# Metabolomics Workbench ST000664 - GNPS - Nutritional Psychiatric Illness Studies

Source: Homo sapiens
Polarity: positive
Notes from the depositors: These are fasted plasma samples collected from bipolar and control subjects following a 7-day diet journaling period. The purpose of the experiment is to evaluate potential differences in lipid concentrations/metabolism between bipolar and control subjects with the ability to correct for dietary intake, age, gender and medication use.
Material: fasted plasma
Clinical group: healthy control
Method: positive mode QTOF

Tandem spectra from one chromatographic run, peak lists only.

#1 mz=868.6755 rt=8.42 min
top, > 50 %: 868.6692. high, 20–50 %: 810.5939. mid, 5–20 %: 184.0719. low, ≤ 5 %: 838.6700 / 838.7245 / 807.9813 / 837.6912.

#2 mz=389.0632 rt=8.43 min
top, > 50 %: 195.0361. high, 20–50 %: 116.9681 / 371.0538. mid, 5–20 %: 389.0651. low, ≤ 5 %: 134.9788.

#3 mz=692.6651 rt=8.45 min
top, > 50 %: 692.6650. mid, 5–20 %: 59.0621 / 616.5929 / 674.6392. low, ≤ 5 %: 657.5344 / 369.3370 / 619.5370 / 395.3332 / 634.6072 / 675.5817.

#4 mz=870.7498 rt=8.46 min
top, > 50 %: 870.7460. high, 20–50 %: 812.6056 / 184.0740. mid, 5–20 %: 812.6323 / 794.6864 / 632.6440 / 185.0717 / 812.7158. low, ≤ 5 %: 811.5996 / 810.6550.

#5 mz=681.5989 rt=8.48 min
top, > 50 %: 681.6016. mid, 5–20 %: 341.3026 / 664.4571 / 608.3945. low, ≤ 5 %: 59.0619 / 619.5252 / 397.3308 / 552.3327 / 496.2670 / 267.2659.

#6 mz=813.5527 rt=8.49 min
top, > 50 %: 184.0731 / 619.5255 / 795.6851 / 813.5497. high, 20–50 %: 217.0177. mid, 5–20 %: 633.6339 / 264.2677 / 615.6249. low, ≤ 5 %: 265.2725 / 632.6324.

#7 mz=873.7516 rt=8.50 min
top, > 50 %: 815.6984. mid, 5–20 %: 184.0737 / 873.7503.

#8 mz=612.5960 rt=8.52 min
top, > 50 %: 264.2682 / 577.5142. high, 20–50 %: 313.2724 / 339.2873. mid, 5–20 %: 594.6032 / 579.5095 / 610.6231 / 595.5391. low, ≤ 5 %: 311.3275 / 577.4858.

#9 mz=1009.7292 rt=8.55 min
top, > 50 %: 815.6981. high, 20–50 %: 1009.7219. mid, 5–20 %: 184.0732.

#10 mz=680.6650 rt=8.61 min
top, > 50 %: 680.6653. mid, 5–20 %: 59.0629 / 663.4525. low, ≤ 5 %: 607.3876 / 604.6016 / 551.3293 / 495.2654 / 622.6176 / 383.3171 / 407.3172.

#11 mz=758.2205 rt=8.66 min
top, > 50 %: 758.2177. mid, 5–20 %: 184.0737 / 281.0517 / 503.1096 / 429.0894 / 341.0174 / 355.0701 / 415.0387. low, ≤ 5 %: 221.0842 / 299.0627.

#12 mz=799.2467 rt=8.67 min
top, > 50 %: 411.0450 / 799.2433. high, 20–50 %: 217.0176 / 605.0739. mid, 5–20 %: 59.0628 / 184.0726. low, ≤ 5 %: 393.0335 / 587.0620.

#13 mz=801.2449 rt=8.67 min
top, > 50 %: 184.0733 / 801.2451. mid, 5–20 %: 59.0630. low, ≤ 5 %: 783.6713 / 195.0366 / 217.0169 / 413.0516 / 799.1116 / 411.0418.

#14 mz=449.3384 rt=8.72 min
top, > 50 %: 59.0627 / 195.0361. high, 20–50 %: 449.3348 / 428.8286 / 419.3401. mid, 5–20 %: 253.0877 / 388.9699 / 428.3359 / 196.0429 / 254.9795.

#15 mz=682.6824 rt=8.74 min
top, > 50 %: 682.6791. high, 20–50 %: 619.6186. mid, 5–20 %: 59.0621 / 637.6279 / 665.4670. low, ≤ 5 %: 264.2690 / 265.2755 / 624.6230 / 589.5906 / 637.6508.

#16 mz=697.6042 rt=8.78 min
top, > 50 %: 697.6041. high, 20–50 %: 370.3560 / 582.5535. mid, 5–20 %: 618.6315 / 59.0623 / 369.3523 / 680.5651 / 294.2152. low, ≤ 5 %: 580.5516 / 580.5216.

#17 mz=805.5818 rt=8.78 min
top, > 50 %: 805.5785 / 195.0357 / 429.2535 / 359.3151 / 430.2562. high, 20–50 %: 746.4755 / 486.3981 / 341.3084 / 342.3108 / 360.3250.

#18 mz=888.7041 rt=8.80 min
top, > 50 %: 253.0885. high, 20–50 %: 195.0358. mid, 5–20 %: 830.7155 / 694.6793 / 59.0626. low, ≤ 5 %: 830.6744 / 184.0721 / 829.6050 / 829.7052.

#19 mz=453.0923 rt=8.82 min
top, > 50 %: 259.0650. high, 20–50 %: 217.0153. low, ≤ 5 %: 392.9774 / 393.1552.

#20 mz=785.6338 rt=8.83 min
top, > 50 %: 184.0737. high, 20–50 %: 725.5421. mid, 5–20 %: 427.2504 / 726.5492 / 726.5152 / 359.3158 / 185.0777 / 341.3100 / 767.6321 / 723.5491.

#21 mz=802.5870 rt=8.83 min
top, > 50 %: 427.2505 / 184.0731 / 359.3151 / 341.3048. high, 20–50 %: 802.5793 / 483.3837. mid, 5–20 %: 785.5599 / 267.2688 / 185.0756 / 661.6585.

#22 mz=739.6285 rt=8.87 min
top, > 50 %: 59.0625 / 427.3271 / 679.5142 / 339.2110 / 608.5622 / 679.4937. high, 20–50 %: 413.2362 / 412.2269 / 341.3104 / 418.3155.

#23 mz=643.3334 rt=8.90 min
top, > 50 %: 608.5660. high, 20–50 %: 341.3039 / 342.3077 / 607.5632. mid, 5–20 %: 626.5779 / 610.1841. low, ≤ 5 %: 606.6184 / 267.2678 / 609.6028 / 268.2715.

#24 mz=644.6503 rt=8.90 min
top, > 50 %: 609.5690. high, 20–50 %: 342.3085. mid, 5–20 %: 343.3113 / 341.3047 / 608.5681 / 607.5668. low, ≤ 5 %: 627.5820.

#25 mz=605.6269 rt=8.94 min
top, > 50 %: 217.0172 / 411.0439. mid, 5–20 %: 412.0590 / 195.0335 / 218.0235 / 267.2640 / 279.1136 / 264.2707 / 412.0332 / 570.3821.

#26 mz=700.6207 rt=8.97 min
top, > 50 %: 607.5651 / 700.6288. high, 20–50 %: 665.6055 / 325.3077. mid, 5–20 %: 341.3039 / 683.6148 / 399.3432 / 580.5352. low, ≤ 5 %: 602.5148 / 642.5999.

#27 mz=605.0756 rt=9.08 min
top, > 50 %: 217.0178 / 411.0464. mid, 5–20 %: 605.0790.

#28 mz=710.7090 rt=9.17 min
top, > 50 %: 710.7101. mid, 5–20 %: 59.0621. low, ≤ 5 %: 647.6508 / 493.4241 / 652.6553 / 439.3707 / 675.6309 / 521.4500 / 634.6541 / 411.3495.

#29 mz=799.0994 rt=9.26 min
top, > 50 %: 411.0464 / 217.0178. high, 20–50 %: 605.0737. mid, 5–20 %: 799.1020. low, ≤ 5 %: 587.0618 / 393.0334.

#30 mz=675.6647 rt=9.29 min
top, > 50 %: 640.6240. high, 20–50 %: 360.3506. mid, 5–20 %: 675.6577 / 642.2850 / 658.6356. low, ≤ 5 %: 642.4805 / 638.5745 / 642.0675 / 641.6910 / 642.6692.

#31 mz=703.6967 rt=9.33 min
top, > 50 %: 703.6923. mid, 5–20 %: 184.0724. low, ≤ 5 %: 615.4739 / 343.2648 / 701.3181 / 685.5824 / 344.2650 / 685.5392 / 640.6147 / 701.4675.

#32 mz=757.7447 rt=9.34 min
top, > 50 %: 757.7397 / 675.5860. high, 20–50 %: 100.1124 / 697.5842. mid, 5–20 %: 337.2421 / 338.2440. low, ≤ 5 %: 355.2509 / 184.0721 / 715.5884 / 398.2945.

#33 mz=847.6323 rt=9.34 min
top, > 50 %: 195.0358. high, 20–50 %: 847.6384. mid, 5–20 %: 680.6185. low, ≤ 5 %: 116.9673 / 675.5775.

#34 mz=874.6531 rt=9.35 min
top, > 50 %: 680.6198 / 874.6494. high, 20–50 %: 217.0181.

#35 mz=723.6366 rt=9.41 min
top, > 50 %: 723.6350. mid, 5–20 %: 59.0625. low, ≤ 5 %: 608.5640 / 688.6251 / 706.5010 / 663.5083 / 424.3858 / 721.3222 / 636.6587 / 339.2856.

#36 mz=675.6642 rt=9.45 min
top, > 50 %: 640.6273. mid, 5–20 %: 360.3522 / 675.6630.

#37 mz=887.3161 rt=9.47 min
top, > 50 %: 887.3147. mid, 5–20 %: 59.0621. low, ≤ 5 %: 195.0348 / 827.5095 / 802.5384 / 805.6190 / 805.5673 / 575.4996 / 411.0424 / 827.4652.

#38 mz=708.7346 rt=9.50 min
top, > 50 %: 708.7294. high, 20–50 %: 369.3535. mid, 5–20 %: 59.0629 / 673.5770 / 593.5837 / 340.3591. low, ≤ 5 %: 295.2268 / 411.3706 / 624.6353 / 593.5024.

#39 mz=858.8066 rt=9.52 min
top, > 50 %: 547.4697 / 549.4866 / 575.5002. high, 20–50 %: 841.6912 / 599.5056. mid, 5–20 %: 573.4859 / 601.5163 / 763.5029 / 775.5350 / 571.4712.

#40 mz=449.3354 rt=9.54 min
top, > 50 %: 59.0625 / 449.3404. mid, 5–20 %: 195.0385 / 116.9669. low, ≤ 5 %: 326.8784.

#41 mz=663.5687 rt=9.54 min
top, > 50 %: 663.5652 / 369.3518. high, 20–50 %: 295.2273. mid, 5–20 %: 607.3868 / 551.3272 / 495.2615 / 277.2147. low, ≤ 5 %: 293.2111 / 294.2137 / 161.1317.

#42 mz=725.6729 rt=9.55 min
top, > 50 %: 59.0628 / 542.4878. high, 20–50 %: 666.4664 / 524.4720 / 708.5270. mid, 5–20 %: 690.6488 / 708.6099 / 628.4836 / 452.3793 / 441.4102.

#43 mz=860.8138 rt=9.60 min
top, > 50 %: 860.8106. high, 20–50 %: 601.5169. low, ≤ 5 %: 843.6923 / 59.0619 / 573.4827 / 551.5010 / 802.7487 / 603.5506 / 549.4729 / 184.0751.

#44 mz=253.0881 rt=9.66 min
top, > 50 %: 195.0369 / 116.9685. high, 20–50 %: 59.0630. mid, 5–20 %: 134.9794. low, ≤ 5 %: 88.9374 / 152.9893 / 114.9524.

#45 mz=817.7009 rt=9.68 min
top, > 50 %: 817.7087. mid, 5–20 %: 520.4423 / 519.4385 / 546.4557 / 800.6815 / 600.5036 / 574.4905 / 759.5708. low, ≤ 5 %: 545.4548 / 573.4932.

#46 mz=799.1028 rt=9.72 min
top, > 50 %: 411.0466 / 217.0175. high, 20–50 %: 605.0739 / 799.1024. low, ≤ 5 %: 587.0519 / 393.0381.

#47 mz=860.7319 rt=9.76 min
top, > 50 %: 860.7258. high, 20–50 %: 549.4868. mid, 5–20 %: 575.5004 / 577.5178 / 843.7045 / 551.5029 / 573.4826. low, ≤ 5 %: 601.5196 / 587.4680 / 603.5297.

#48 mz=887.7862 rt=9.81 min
top, > 50 %: 576.5071 / 575.5024. high, 20–50 %: 870.7248 / 578.5211. mid, 5–20 %: 577.5185. low, ≤ 5 %: 600.5082 / 614.4867 / 602.5218 / 574.4889 / 604.5353.

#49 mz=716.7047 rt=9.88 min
top, > 50 %: 716.6965. mid, 5–20 %: 59.0624. low, ≤ 5 %: 699.5985 / 609.2503.

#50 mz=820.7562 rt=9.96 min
top, > 50 %: 523.4620 / 522.4577 / 575.4930 / 547.4629 / 549.4767 / 521.4499 / 548.4741 / 574.4903. high, 20–50 %: 546.4592 / 577.5065.

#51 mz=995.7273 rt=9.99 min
top, > 50 %: 195.0360 / 650.5239. high, 20–50 %: 649.5193 / 648.5049. mid, 5–20 %: 647.5047 / 978.7620 / 849.7021 / 698.5193 / 850.6996 / 697.5170.

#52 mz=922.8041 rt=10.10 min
top, > 50 %: 576.5057 / 577.5089 / 905.7482. high, 20–50 %: 575.5004 / 625.5091 / 649.5087 / 624.5026. mid, 5–20 %: 648.5040 / 623.4955 / 603.5247.

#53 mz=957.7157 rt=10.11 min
top, > 50 %: 875.7067. high, 20–50 %: 957.7062. low, ≤ 5 %: 899.7119.

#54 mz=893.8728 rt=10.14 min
top, > 50 %: 561.4848 / 605.5364 / 599.5041 / 606.5406. high, 20–50 %: 858.7264 / 604.5450 / 578.5149 / 579.5210 / 563.5010 / 577.5037.

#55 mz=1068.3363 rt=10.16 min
top, > 50 %: 1068.3446. mid, 5–20 %: 369.1218 / 221.0844 / 295.1023. low, ≤ 5 %: 281.0502 / 443.1364 / 207.0317 / 975.7148 / 1051.3209 / 355.0705.

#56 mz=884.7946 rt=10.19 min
top, > 50 %: 587.5023 / 599.5027 / 867.7436. high, 20–50 %: 589.5184 / 585.4871 / 597.4867. mid, 5–20 %: 601.5179 / 603.5321 / 866.8297 / 575.5021.

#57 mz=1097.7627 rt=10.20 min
top, > 50 %: 1097.7692 / 195.0352 / 903.7280. mid, 5–20 %: 902.7250 / 851.7087. low, ≤ 5 %: 925.7157 / 927.7059 / 875.7464 / 927.7675 / 116.9665.

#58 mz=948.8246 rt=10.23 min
top, > 50 %: 601.5168 / 651.5338 / 931.7714 / 649.5173. high, 20–50 %: 602.5220 / 603.5262 / 599.5043. mid, 5–20 %: 653.5479 / 627.5298 / 313.2532.

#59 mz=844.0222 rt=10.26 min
top, > 50 %: 544.5390 / 546.5620 / 826.7828. high, 20–50 %: 577.5176 / 547.4618 / 184.0725 / 785.6036 / 573.4993. mid, 5–20 %: 599.4941 / 573.4875.

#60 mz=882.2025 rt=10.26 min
top, > 50 %: 577.8101 / 578.8182 / 579.8175 / 599.5016 / 611.8765 / 610.8688. high, 20–50 %: 609.8538 / 601.5263 / 600.5126 / 612.8722.

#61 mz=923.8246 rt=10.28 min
top, > 50 %: 906.7597 / 576.5057 / 602.5213 / 578.5213 / 650.5202 / 575.5023 / 624.5055 / 626.5209 / 577.5179. high, 20–50 %: 601.5178.

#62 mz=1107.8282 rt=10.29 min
top, > 50 %: 253.0886. mid, 5–20 %: 195.0358 / 913.7834 / 1107.8206 / 578.5191. low, ≤ 5 %: 650.5207 / 576.5063 / 59.0620 / 577.5167 / 575.4956.

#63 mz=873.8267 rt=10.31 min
top, > 50 %: 576.5034 / 600.5045 / 856.7440 / 575.5003 / 599.5009 / 574.4896. high, 20–50 %: 578.5201 / 602.5198 / 573.4865 / 577.5174.

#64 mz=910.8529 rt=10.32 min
top, > 50 %: 589.5178 / 892.8453 / 893.7531. high, 20–50 %: 577.5187 / 611.5027 / 637.5173 / 613.5157 / 623.5021 / 563.4994. mid, 5–20 %: 625.5181.

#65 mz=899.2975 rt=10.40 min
top, > 50 %: 577.5170. high, 20–50 %: 578.5212 / 599.5016 / 625.5161 / 601.5167 / 600.5051. mid, 5–20 %: 881.7561 / 882.7605 / 626.5195 / 602.5185.

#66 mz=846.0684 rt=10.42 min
top, > 50 %: 575.5067 / 549.4847 / 548.5676 / 828.8224 / 547.4666. high, 20–50 %: 573.4790 / 546.5495 / 601.5134 / 547.4836 / 573.4904.

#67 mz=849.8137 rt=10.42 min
top, > 50 %: 576.5029 / 575.5001 / 550.4884 / 552.5032 / 578.5186. high, 20–50 %: 551.5004 / 549.4858 / 577.5157 / 604.5357. mid, 5–20 %: 603.5335.

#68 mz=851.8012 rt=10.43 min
top, > 50 %: 577.5078 / 578.5128 / 552.4994 / 576.5049. high, 20–50 %: 551.4935 / 553.5073 / 554.5109 / 550.4880 / 579.5233 / 580.5263.

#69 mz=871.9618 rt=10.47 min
top, > 50 %: 572.5607. high, 20–50 %: 598.6009 / 854.8145 / 575.4818 / 576.4814 / 575.5012 / 550.4911 / 597.4892 / 574.5101. mid, 5–20 %: 854.7335.

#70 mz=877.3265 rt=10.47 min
top, > 50 %: 577.5090 / 603.5232 / 578.5179 / 579.5226 / 576.5046 / 602.5203. high, 20–50 %: 604.5278 / 575.4991. mid, 5–20 %: 601.5156 / 859.7602.

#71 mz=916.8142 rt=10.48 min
top, > 50 %: 612.8834 / 916.8087 / 613.8898. high, 20–50 %: 611.8772. mid, 5–20 %: 59.0630 / 614.8932. low, ≤ 5 %: 610.8694.

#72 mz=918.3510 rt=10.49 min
top, > 50 %: 613.8879 / 918.3456. high, 20–50 %: 614.8961 / 612.8836. low, ≤ 5 %: 611.8978 / 915.3969 / 615.8951.

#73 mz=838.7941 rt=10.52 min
top, > 50 %: 565.5105 / 564.5029 / 539.4930 / 538.4897 / 579.5245. high, 20–50 %: 578.5175 / 523.4707 / 537.4857 / 563.5024. mid, 5–20 %: 551.4982.

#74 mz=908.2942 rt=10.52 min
top, > 50 %: 908.2840. mid, 5–20 %: 604.8381 / 607.8500 / 608.8623 / 606.8557 / 610.8745 / 609.8644 / 602.5319 / 577.5380 / 603.8152.

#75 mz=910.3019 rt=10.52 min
top, > 50 %: 910.2988. mid, 5–20 %: 607.8528 / 606.8433 / 605.8445 / 609.8649 / 608.8599 / 610.8732. low, ≤ 5 %: 611.8748 / 612.8834 / 604.8361.

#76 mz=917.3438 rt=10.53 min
top, > 50 %: 917.3414 / 612.8834 / 613.8907. mid, 5–20 %: 611.8790 / 614.8946.

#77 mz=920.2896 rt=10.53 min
top, > 50 %: 615.8967 / 614.8933. high, 20–50 %: 613.8887. mid, 5–20 %: 612.8834. low, ≤ 5 %: 616.8983.

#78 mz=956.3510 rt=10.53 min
top, > 50 %: 956.3564. mid, 5–20 %: 59.0629 / 614.8915 / 615.8942. low, ≤ 5 %: 100.1131 / 762.5861 / 920.2646 / 575.4962 / 603.5248 / 605.5478.

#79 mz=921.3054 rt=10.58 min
top, > 50 %: 921.2924. high, 20–50 %: 615.8976 / 616.8978. mid, 5–20 %: 614.8925. low, ≤ 5 %: 577.5162 / 904.3533 / 613.8862 / 563.5014 / 605.5479 / 575.4955.

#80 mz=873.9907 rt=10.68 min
top, > 50 %: 575.5031 / 576.5041 / 574.5922 / 601.5201 / 600.5067 / 577.5146 / 856.7451. high, 20–50 %: 369.3536 / 574.4940 / 599.5162.

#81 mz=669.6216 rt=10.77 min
top, > 50 %: 371.3589 / 370.3552 / 669.6270. high, 20–50 %: 372.3618 / 369.3514. low, ≤ 5 %: 161.1330 / 147.1166 / 148.1194 / 244.2149.

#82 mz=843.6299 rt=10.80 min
top, > 50 %: 195.0361. high, 20–50 %: 843.6187. low, ≤ 5 %: 116.9670 / 785.5886 / 587.5178.

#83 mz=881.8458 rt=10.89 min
top, > 50 %: 608.5592 / 580.5276 / 607.5532 / 579.5236 / 581.5388. high, 20–50 %: 582.5401 / 578.5183 / 606.5479 / 552.5021. mid, 5–20 %: 551.4974.

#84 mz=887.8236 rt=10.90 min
top, > 50 %: 590.5519 / 883.7624 / 870.8013 / 605.5508 / 588.5419. high, 20–50 %: 589.5553 / 603.5380 / 587.5299 / 631.5687 / 589.5356.

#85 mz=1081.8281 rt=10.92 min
top, > 50 %: 1081.8311 / 195.0360. low, ≤ 5 %: 116.9671.

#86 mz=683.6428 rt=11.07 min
top, > 50 %: 683.6396. high, 20–50 %: 59.0626. mid, 5–20 %: 384.3690 / 369.3495 / 370.3538 / 383.3672 / 666.4512. low, ≤ 5 %: 341.0225 / 579.5432 / 355.0709.

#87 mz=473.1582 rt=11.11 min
top, > 50 %: 237.0829 / 195.0357. mid, 5–20 %: 473.1619 / 279.0954 / 116.9693. low, ≤ 5 %: 152.9901 / 134.9790.

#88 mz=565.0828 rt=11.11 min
top, > 50 %: 371.0533. high, 20–50 %: 195.0361. mid, 5–20 %: 329.0074 / 565.0781. low, ≤ 5 %: 310.9956 / 116.9689 / 268.9475.

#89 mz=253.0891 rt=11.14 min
top, > 50 %: 195.0367 / 116.9682. high, 20–50 %: 59.0633. mid, 5–20 %: 253.0910. low, ≤ 5 %: 134.9785 / 114.9537 / 152.9894.

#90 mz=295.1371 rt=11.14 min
top, > 50 %: 237.0832 / 195.0360 / 116.9678. mid, 5–20 %: 134.9772. low, ≤ 5 %: 295.1347 / 152.9889.

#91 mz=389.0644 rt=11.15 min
top, > 50 %: 195.0359. high, 20–50 %: 116.9678. mid, 5–20 %: 371.0540 / 389.0644. low, ≤ 5 %: 134.9782 / 329.0053.

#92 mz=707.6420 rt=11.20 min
top, > 50 %: 707.6471. high, 20–50 %: 59.0629. mid, 5–20 %: 648.5718 / 647.5694 / 648.5474. low, ≤ 5 %: 648.6219 / 195.0390 / 279.2251 / 253.0880 / 690.6034.

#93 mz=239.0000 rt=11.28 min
top, > 50 %: 239.0005 / 116.9677 / 163.0751 / 197.0402. high, 20–50 %: 105.0345 / 117.9717 / 195.0359. mid, 5–20 %: 196.0384 / 77.0420 / 59.0566.

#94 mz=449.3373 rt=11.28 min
top, > 50 %: 449.3387 / 59.0631. high, 20–50 %: 195.0355. mid, 5–20 %: 253.0933 / 391.2472 / 369.2925 / 116.9715 / 237.0865 / 238.9972. low, ≤ 5 %: 196.0483.

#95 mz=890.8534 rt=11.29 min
top, > 50 %: 890.8454 / 591.5671 / 617.5820. high, 20–50 %: 593.5822. mid, 5–20 %: 873.8162 / 589.5532 / 619.6050 / 645.6149 / 603.5289 / 575.5015.

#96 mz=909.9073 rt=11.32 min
top, > 50 %: 608.5668 / 607.5633.

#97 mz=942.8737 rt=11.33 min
top, > 50 %: 942.8719 / 645.6159. high, 20–50 %: 643.5994 / 925.8510. mid, 5–20 %: 669.6110 / 671.6309 / 601.5178. low, ≤ 5 %: 647.6270 / 599.5042 / 575.5012.

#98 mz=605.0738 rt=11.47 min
top, > 50 %: 217.0177 / 411.0463. mid, 5–20 %: 605.0697.

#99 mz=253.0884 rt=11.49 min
top, > 50 %: 195.0356 / 116.9679. high, 20–50 %: 59.0627. mid, 5–20 %: 253.0888 / 134.9781. low, ≤ 5 %: 114.9527 / 152.9882 / 88.9367.

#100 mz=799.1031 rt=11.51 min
top, > 50 %: 411.0458 / 217.0176. high, 20–50 %: 605.0739. mid, 5–20 %: 799.1006. low, ≤ 5 %: 587.0638 / 393.0367.

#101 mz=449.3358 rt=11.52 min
top, > 50 %: 449.3389 / 59.0631. high, 20–50 %: 195.0365. mid, 5–20 %: 255.1884 / 388.9399 / 389.0764 / 196.0386 / 197.0402. low, ≤ 5 %: 152.9856 / 135.0018.

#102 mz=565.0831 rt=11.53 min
top, > 50 %: 371.0537. high, 20–50 %: 195.0354. mid, 5–20 %: 329.0067 / 565.0790. low, ≤ 5 %: 310.9980 / 268.9504 / 353.0421.

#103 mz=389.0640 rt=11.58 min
top, > 50 %: 195.0359. high, 20–50 %: 116.9680 / 371.0527. mid, 5–20 %: 389.0648. low, ≤ 5 %: 134.9787.

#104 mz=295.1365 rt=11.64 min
top, > 50 %: 237.0824 / 195.0356 / 116.9680. mid, 5–20 %: 134.9783. low, ≤ 5 %: 295.1355 / 152.9886.

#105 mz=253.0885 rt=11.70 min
top, > 50 %: 195.0356 / 116.9682. high, 20–50 %: 59.0628. mid, 5–20 %: 253.0889 / 134.9788. low, ≤ 5 %: 152.9896 / 88.9374 / 114.9524.

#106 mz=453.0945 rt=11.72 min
top, > 50 %: 259.0641. high, 20–50 %: 453.0911 / 217.0174.

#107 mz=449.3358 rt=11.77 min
top, > 50 %: 449.3369 / 59.0624. mid, 5–20 %: 195.0347. low, ≤ 5 %: 255.0947 / 239.0008 / 196.0384 / 254.9725 / 388.9811 / 116.9669 / 197.0399.

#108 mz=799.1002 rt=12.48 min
top, > 50 %: 411.0450 / 217.0171. high, 20–50 %: 605.0724. mid, 5–20 %: 799.1016. low, ≤ 5 %: 587.0626 / 393.0355.

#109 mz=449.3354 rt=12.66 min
top, > 50 %: 449.3375 / 59.0626. mid, 5–20 %: 195.0348. low, ≤ 5 %: 238.9978 / 255.0941 / 254.9874 / 196.0359 / 368.3419 / 116.9696 / 361.0281.

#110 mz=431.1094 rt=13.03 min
top, > 50 %: 237.0826 / 195.0357. mid, 5–20 %: 116.9679 / 431.1101. low, ≤ 5 %: 134.9783.

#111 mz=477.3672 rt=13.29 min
top, > 50 %: 477.3669. high, 20–50 %: 59.0627. mid, 5–20 %: 195.0341 / 417.0538 / 416.9845 / 460.2751 / 226.9893 / 314.9889 / 241.1016 / 269.0325.

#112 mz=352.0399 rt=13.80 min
top, > 50 %: 232.9826 / 293.0040. high, 20–50 %: 250.9927 / 148.8883 / 352.0396. mid, 5–20 %: 311.0133 / 146.8724 / 59.0625 / 292.0151 / 195.0348.

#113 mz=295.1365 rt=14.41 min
top, > 50 %: 237.0830 / 195.0358 / 116.9680. mid, 5–20 %: 134.9783. low, ≤ 5 %: 295.1358 / 152.9894.

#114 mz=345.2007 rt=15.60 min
top, > 50 %: 262.9807. high, 20–50 %: 328.0805 / 104.9929. mid, 5–20 %: 345.2048 / 181.0145 / 59.0625 / 199.0254 / 180.9791. low, ≤ 5 %: 263.0169 / 328.2025.

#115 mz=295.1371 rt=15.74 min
top, > 50 %: 237.0831 / 195.0358 / 116.9681. mid, 5–20 %: 134.9784. low, ≤ 5 %: 295.1349 / 152.9892.

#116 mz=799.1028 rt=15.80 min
top, > 50 %: 411.0431 / 217.0173. high, 20–50 %: 605.0742. mid, 5–20 %: 799.1013. low, ≤ 5 %: 587.0592 / 393.0354.

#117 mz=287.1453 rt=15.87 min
top, > 50 %: 270.2482 / 113.0602 / 269.2021. high, 20–50 %: 252.2142 / 59.0676 / 214.9544. mid, 5–20 %: 152.9525 / 104.9929 / 150.9535 / 227.0446.

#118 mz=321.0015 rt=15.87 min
top, > 50 %: 238.9996. high, 20–50 %: 321.0022. mid, 5–20 %: 262.9824 / 260.9812 / 80.9488 / 242.9795. low, ≤ 5 %: 158.0180 / 157.0273 / 242.9723 / 278.9833.
